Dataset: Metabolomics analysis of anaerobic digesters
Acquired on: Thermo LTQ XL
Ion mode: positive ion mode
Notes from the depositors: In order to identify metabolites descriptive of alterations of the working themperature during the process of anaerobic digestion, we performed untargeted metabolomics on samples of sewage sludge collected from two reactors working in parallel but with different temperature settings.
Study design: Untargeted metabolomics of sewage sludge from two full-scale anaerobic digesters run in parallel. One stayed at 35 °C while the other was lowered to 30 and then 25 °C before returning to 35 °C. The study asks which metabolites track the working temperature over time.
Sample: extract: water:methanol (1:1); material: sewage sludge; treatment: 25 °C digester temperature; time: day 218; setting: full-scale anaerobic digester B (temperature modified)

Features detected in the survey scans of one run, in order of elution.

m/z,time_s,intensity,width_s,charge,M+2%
205.118,595,1.4e4,19,-,-
77.071,595,9.0e3,30,-,-
60.044,596,3.9e5,10,-,-
246.144,596,1.9e4,10,-,-
269.100,596,1.3e4,30,-,-
286.097,596,1.2e4,13,-,-
204.016,596,1.0e4,7,-,-
197.059,596,3.1e4,10,-,-
81.987,596,2.7e4,5,-,-
479.276,596,2.5e4,25,-,-
419.276,596,1.4e4,20,-,-
502.373,596,9.9e3,11,-,-
202.155,597,6.0e4,5,-,-
609.175,597,2.9e4,5,-,-
164.116,597,2.3e4,16,-,-
286.101,597,1.8e4,7,-,-
162.112,597,1.7e4,8,-,-
593.200,597,1.5e4,13,-,-
164.121,597,1.1e4,9,-,-
165.109,598,2.5e5,8,1,-
263.178,598,1.2e5,4,1,-
281.189,598,9.8e4,4,-,-
247.057,598,6.6e4,10,-,-
289.194,598,1.4e4,4,-,-
165.113,599,3.7e5,25,-,-
449.217,599,7.8e4,4,1,-
132.101,599,6.4e4,6,-,-
330.151,599,2.4e4,6,-,-
194.117,599,1.3e4,5,-,-
207.159,599,9.8e3,11,-,-
306.263,599,9.7e3,15,-,-
144.101,600,2.5e5,6,1,7
286.120,600,4.2e4,18,-,-
114.091,600,1.2e4,20,-,-
286.107,601,4.0e4,16,-,-
414.321,601,2.8e4,21,-,-
343.022,602,1.8e4,4,-,-
148.096,602,1.3e4,10,-,-
361.121,602,1.2e4,27,-,-
269.097,602,9.0e3,8,-,-
158.986,602,8.5e3,5,-,-
320.103,603,7.2e4,12,-,-
502.373,603,1.7e4,21,-,-
302.991,603,1.6e4,4,-,-
115.086,603,1.3e4,15,-,-
303.093,604,4.3e4,14,-,-
146.094,604,1.5e4,10,-,-
268.096,604,3.8e4,10,-,-
362.105,604,1.8e4,10,-,-
304.063,605,6.5e4,8,-,-
321.090,605,4.1e4,15,-,-
613.641,605,3.0e4,7,-,-
630.669,605,2.4e4,9,-,-
623.147,605,1.8e4,10,-,-
571.165,605,1.4e4,27,-,-
82.096,605,1.1e4,5,-,-
605.127,606,3.0e5,11,1,17
370.295,606,2.6e4,25,-,-
269.106,606,8.5e3,12,-,-
320.118,607,1.7e4,10,-,-
303.076,608,1.7e5,12,-,-
303.059,608,1.6e5,13,-,-
303.091,608,3.8e4,10,-,-
307.059,608,2.4e4,10,-,-
306.075,608,1.6e4,8,-,-
320.070,608,1.6e4,7,-,-
320.100,609,8.0e4,15,-,-
303.085,609,5.9e4,11,-,-
303.045,609,3.3e4,9,-,-
458.347,609,2.3e4,22,-,-
320.012,609,1.4e4,14,-,-
307.067,609,1.3e4,15,-,-
303.083,610,7.5e4,11,-,-
302.992,610,3.0e4,17,-,-
320.111,610,2.7e4,15,-,-
305.056,610,2.0e4,11,-,-
207.158,610,1.6e4,9,-,-
222.112,610,1.4e4,16,-,-
286.254,610,1.4e4,42,-,-
324.086,610,1.1e4,13,-,-
303.061,611,1.2e5,10,-,-
286.107,611,5.0e4,17,-,-
303.032,611,2.3e4,10,-,-
303.101,611,2.0e4,11,-,-
391.284,611,1.5e4,23,-,-
572.159,611,1.2e4,5,-,-
164.106,612,4.9e4,6,-,-
286.097,612,1.9e4,12,-,-
189.123,613,4.1e4,12,-,-
150.094,613,1.7e4,19,-,-
286.130,614,2.3e4,17,-,-
269.106,614,1.9e4,4,-,-
229.154,614,1.7e4,19,-,-
165.109,615,2.6e5,9,-,-
164.118,616,9.7e3,7,-,-
167.110,616,8.8e3,10,-,-
570.163,617,4.5e4,30,-,-
164.140,617,1.8e4,20,-,-
242.087,617,1.7e4,52,-,-
304.076,617,1.6e4,8,-,-
162.112,617,1.5e4,13,-,-
268.103,618,7.8e4,29,-,-
140.001,618,4.6e4,11,-,-
164.120,618,1.8e4,6,-,-
325.072,619,3.4e4,6,-,-
224.127,619,8.1e3,7,-,-
341.023,619,3.4e5,31,1,5
320.086,619,3.2e4,5,-,-
643.084,619,2.5e4,10,-,-
364.091,619,2.2e4,47,-,-
269.099,619,1.3e4,16,-,-
286.120,620,4.1e4,17,-,-
277.052,620,3.2e4,14,-,-
146.094,620,1.7e4,4,-,-
268.082,620,9.4e3,10,-,-
164.115,621,4.0e4,18,-,-
286.044,621,1.3e4,14,-,-
114.091,621,1.2e4,26,-,-
146.099,621,9.5e3,11,-,-
164.116,622,3.7e4,7,-,-
164.103,622,3.6e4,7,-,-
179.004,622,2.4e4,12,-,-
286.128,622,2.2e4,20,-,-
226.122,622,1.5e4,14,-,-
199.038,622,1.5e4,12,-,-
401.036,622,1.4e4,20,-,-
309.097,622,1.4e4,4,-,-
199.180,622,7.6e3,6,-,-
101.071,623,4.9e4,19,-,-
288.117,623,3.0e4,13,-,-
81.987,623,2.4e4,19,-,-
401.177,623,2.2e4,6,-,-
164.079,623,2.0e4,19,-,-
382.041,623,2.0e4,33,-,-
164.126,623,9.6e3,6,-,-
125.070,623,8.3e3,4,-,-
178.125,624,2.7e4,18,-,-
60.063,624,1.9e4,16,-,-
305.087,624,1.7e4,6,-,-
194.117,624,9.8e3,7,-,-
151.096,624,8.8e3,7,-,-
165.113,625,4.2e5,17,1,-
165.109,625,3.2e5,11,1,-
176.139,625,2.2e5,9,1,-
116.070,625,1.2e5,7,-,-
449.216,625,1.2e5,7,1,-
281.189,625,4.6e4,8,1,-
303.061,625,4.5e4,5,-,-
330.151,625,2.6e4,13,-,-
164.049,625,1.8e4,20,-,-
59.061,625,1.7e4,11,-,-
158.012,625,1.6e4,11,-,-
571.219,625,1.5e4,12,-,-
553.208,625,1.5e4,6,-,-
200.023,626,4.2e5,13,1,-
60.044,626,4.0e5,31,-,-
166.106,626,1.7e5,17,-,-
123.091,626,1.4e5,19,-,-
88.075,626,1.0e5,30,-,-
164.113,626,8.4e4,10,1,18
164.106,626,7.4e4,4,-,-
140.001,626,6.2e4,11,-,-
263.178,626,4.7e4,8,-,-
212.086,626,2.9e4,7,-,-
218.033,626,2.0e4,15,-,-
274.274,626,1.9e4,21,-,-
146.093,626,1.8e4,12,-,-
260.044,626,1.5e4,12,-,-
246.145,626,1.3e4,22,-,-
164.122,626,1.2e4,5,-,-
222.152,626,1.1e4,7,-,-
268.097,627,4.7e4,12,-,-
158.996,627,3.8e4,7,-,-
219.017,627,3.8e4,12,-,-
609.175,627,3.6e4,6,1,-
288.117,627,3.1e4,4,-,-
246.206,627,3.1e4,17,-,-
196.952,627,2.2e4,14,-,-
204.141,627,1.5e4,18,-,-
104.992,627,3.4e5,4,-,-
181.028,627,7.0e4,12,-,-
192.141,627,6.2e4,16,-,-
136.940,627,4.3e4,10,-,-
170.128,627,2.5e4,13,-,-
378.979,627,2.0e4,11,-,-
199.039,627,2.0e4,5,-,-
279.158,627,2.0e4,7,-,-
202.154,627,1.8e4,13,-,-
435.250,627,1.3e4,18,-,-
214.083,627,9.4e3,12,-,-
363.005,628,6.1e4,6,-,-
479.276,628,1.4e4,8,-,-
240.999,629,3.2e4,7,-,-
419.276,629,2.8e4,16,-,-
165.013,630,3.0e5,3,-,-
593.201,630,2.5e5,4,1,10
262.981,630,1.1e5,5,-,-
180.978,630,8.9e4,8,-,-
463.302,630,2.6e4,17,-,-
347.031,631,3.2e5,7,1,7
64.017,631,9.3e4,4,-,-
450.649,631,4.2e4,7,2,-
346.051,631,3.8e4,4,-,-
222.005,631,2.4e4,10,-,-
64.000,631,1.9e4,5,-,-
106.971,631,1.6e4,4,-,-
218.943,631,1.1e4,4,-,-
390.099,632,2.3e5,87,-,-
80.948,632,1.0e5,8,-,-
140.068,632,9.6e4,17,-,-
413.084,632,2.0e4,4,-,-
204.967,632,1.9e4,4,-,-
451.016,633,3.4e4,10,-,-
374.963,633,1.8e4,4,-,-
533.020,633,1.7e4,8,-,-
369.013,634,1.1e5,12,1,9
246.951,634,3.4e4,8,-,-
426.989,634,2.6e4,5,-,-
180.987,634,1.5e4,7,-,-
216.022,634,1.3e4,3,-,-
331.080,635,3.7e4,11,-,-
164.029,635,2.8e4,6,-,-
121.974,635,2.0e4,6,-,-
62.981,635,1.7e4,6,-,-
240.109,636,2.2e5,10,1,-
268.989,636,8.8e4,8,-,-
448.079,636,4.7e4,15,-,-
134.018,636,3.3e4,16,-,-
283.064,636,2.1e4,5,-,-
391.102,636,1.8e4,7,-,-
239.111,637,4.1e4,8,-,-
64.013,637,3.3e4,9,-,-
186.991,638,1.8e5,8,-,-
261.092,638,4.9e4,10,-,-
268.977,638,3.7e4,9,-,-
499.186,638,3.0e4,4,-,-
261.095,638,2.3e4,5,-,-
241.102,639,1.0e5,10,-,-
269.006,639,8.5e4,12,-,-
105.007,639,5.0e4,11,-,-
104.977,639,3.9e4,3,-,-
521.168,639,3.5e4,6,-,-
254.983,639,3.1e4,9,-,-
298.025,639,2.5e4,9,-,-
104.945,639,1.7e4,10,-,-
93.808,639,1.4e4,10,-,-
447.076,640,3.5e5,10,-,-
529.078,640,1.7e5,12,1,-
166.016,640,7.8e4,21,-,-
268.981,640,5.2e4,32,-,-
693.084,640,4.5e4,8,-,-
543.151,640,3.3e4,6,-,-
477.205,640,2.2e4,7,-,-
146.093,640,1.9e4,6,-,-
105.242,640,1.8e4,23,-,-
105.023,641,1.5e5,8,-,-
611.081,641,1.2e5,10,-,-
104.986,641,7.4e4,20,-,-
299.043,641,4.7e4,11,-,-
268.870,641,3.6e4,23,-,-
277.062,641,3.3e4,4,-,-
65.012,641,3.1e4,28,-,-
240.104,641,2.1e4,11,-,-
186.987,641,7.4e4,20,-,-
104.976,641,3.9e4,12,-,-
104.981,641,3.7e4,17,-,-
693.088,641,3.5e4,16,-,-
172.979,641,1.9e4,6,-,-
286.970,642,1.9e4,13,-,-
268.978,643,4.0e4,6,-,-
268.991,644,1.2e5,17,-,-
330.061,644,2.3e4,16,-,-
269.015,645,2.6e4,9,-,-
105.023,646,1.5e5,15,-,-
351.008,646,7.3e4,9,-,-
105.002,646,6.1e4,11,-,-
104.982,646,5.1e4,4,-,-
105.007,646,3.4e4,20,-,-
350.991,646,3.4e4,8,-,-
104.969,646,3.1e4,9,-,-
105.014,646,2.8e4,14,-,-
105.010,646,2.5e4,8,-,-
414.077,646,2.2e4,14,-,-
309.098,647,1.7e5,6,-,-
104.979,647,5.2e4,18,-,-
105.002,647,4.5e4,14,-,-
543.982,647,2.8e4,23,-,-
75.086,647,1.8e4,7,-,-
271.002,647,1.0e5,25,-,-
568.176,647,3.4e4,19,-,-
165.010,647,3.2e4,11,-,-
597.010,648,3.5e5,26,1,-
679.015,648,1.7e5,17,1,-
332.074,648,4.5e4,37,-,-
61.310,648,3.3e4,34,-,-
66.149,648,2.8e4,57,-,-
268.992,649,1.6e5,22,-,-
82.026,649,1.2e5,36,-,-
761.018,649,8.2e4,11,-,-
186.974,649,3.3e4,23,-,-
187.013,649,2.6e4,10,-,-
187.016,649,2.4e4,7,-,-
413.085,649,2.3e4,29,-,-
194.565,649,2.0e4,21,-,-
308.087,649,1.6e4,8,-,-
658.090,650,2.2e4,12,-,-
584.984,650,2.0e4,7,-,-
419.276,651,2.3e4,6,-,-
269.007,652,1.0e5,10,-,-
350.992,652,3.5e4,19,-,-
104.743,652,1.5e4,8,-,-
187.005,653,6.2e4,21,-,-
187.009,653,5.4e4,15,-,-
106.996,654,8.1e4,23,-,-
331.081,654,5.4e4,21,-,-
353.005,654,6.1e4,18,-,-
268.987,654,4.9e4,19,-,-
254.983,654,3.7e4,28,-,-
171.149,654,3.3e4,21,-,-
490.963,654,2.5e4,17,-,-
408.960,655,3.8e4,35,-,-
326.067,656,4.0e4,21,-,-
105.024,657,1.0e5,7,-,-
186.978,657,4.3e4,21,-,-
325.072,657,4.3e4,19,-,-
410.930,657,3.5e4,17,-,-
164.029,657,2.6e4,17,-,-
142.938,658,1.6e5,12,-,-
246.923,658,1.1e5,12,-,-
328.927,658,9.3e4,14,-,-
268.974,658,4.2e4,18,-,-
310.099,658,2.7e4,54,-,-
428.054,658,1.9e4,7,-,-
188.000,658,1.8e4,5,-,-
194.562,658,1.6e4,51,-,-
164.920,659,1.5e5,11,-,-
492.932,659,4.2e4,10,-,-
134.117,659,3.0e4,12,-,-
64.008,659,2.3e4,4,-,-
203.972,659,1.4e4,9,-,-
90.976,660,1.8e4,11,-,-
435.009,660,3.4e4,16,-,-
495.087,660,3.3e4,17,-,-
419.276,660,2.6e4,44,-,-
268.935,660,2.2e4,18,-,-
99.360,660,1.4e4,8,-,-
258.131,661,2.1e5,9,1,-
80.948,661,1.2e5,20,-,-
226.988,661,7.2e4,58,-,-
374.962,661,3.7e4,31,-,-
432.978,661,2.7e4,14,-,-
164.947,661,2.0e4,7,-,-
186.991,662,1.9e5,12,-,-
165.010,662,3.4e4,23,-,-
331.077,663,2.3e4,4,-,-
88.075,664,4.3e4,19,-,-
268.976,664,3.7e4,16,-,-
240.110,666,2.4e4,6,-,-
292.959,667,4.3e4,22,-,-
186.999,667,1.5e5,19,-,-
128.953,667,4.6e4,36,-,-
165.016,667,2.0e4,6,-,-
162.950,668,6.2e4,50,-,-
517.011,668,1.7e4,12,-,-
180.987,669,2.6e4,14,-,-
164.029,669,2.4e4,14,-,-
82.945,670,4.3e4,6,-,-
453.083,670,2.3e4,12,-,-
187.014,670,2.0e4,6,-,-
106.971,671,3.3e4,7,-,-
593.201,672,1.6e5,66,1,-
61.310,672,2.0e4,29,-,-
392.095,672,1.7e4,30,-,-
82.026,673,9.3e4,26,-,-
106.996,673,3.6e4,7,-,-
451.150,673,2.9e4,32,-,-
164.947,673,1.6e4,5,-,-
212.087,673,1.4e4,4,-,-
104.990,674,2.5e5,3,-,-
105.023,674,7.8e4,29,-,-
452.634,674,4.4e4,12,-,-
268.980,674,2.6e4,14,-,-
658.091,674,2.5e4,19,-,-
344.167,674,1.6e4,7,-,-
386.073,674,1.5e4,10,-,-
59.060,675,3.9e5,15,-,-
80.948,675,1.3e5,39,-,-
244.954,675,1.2e5,62,-,-
413.084,675,3.1e4,10,-,-
594.206,675,2.4e4,10,-,-
105.011,675,1.9e4,5,-,-
105.007,676,5.2e4,4,-,-
615.183,676,3.3e4,26,-,-
105.012,676,1.2e4,5,-,-
308.087,677,2.9e4,20,-,-
106.996,677,2.3e4,11,-,-
262.981,678,9.8e4,99,-,-
326.957,678,5.9e4,6,-,-
576.086,678,5.1e4,26,-,-
308.089,678,3.2e4,23,-,-
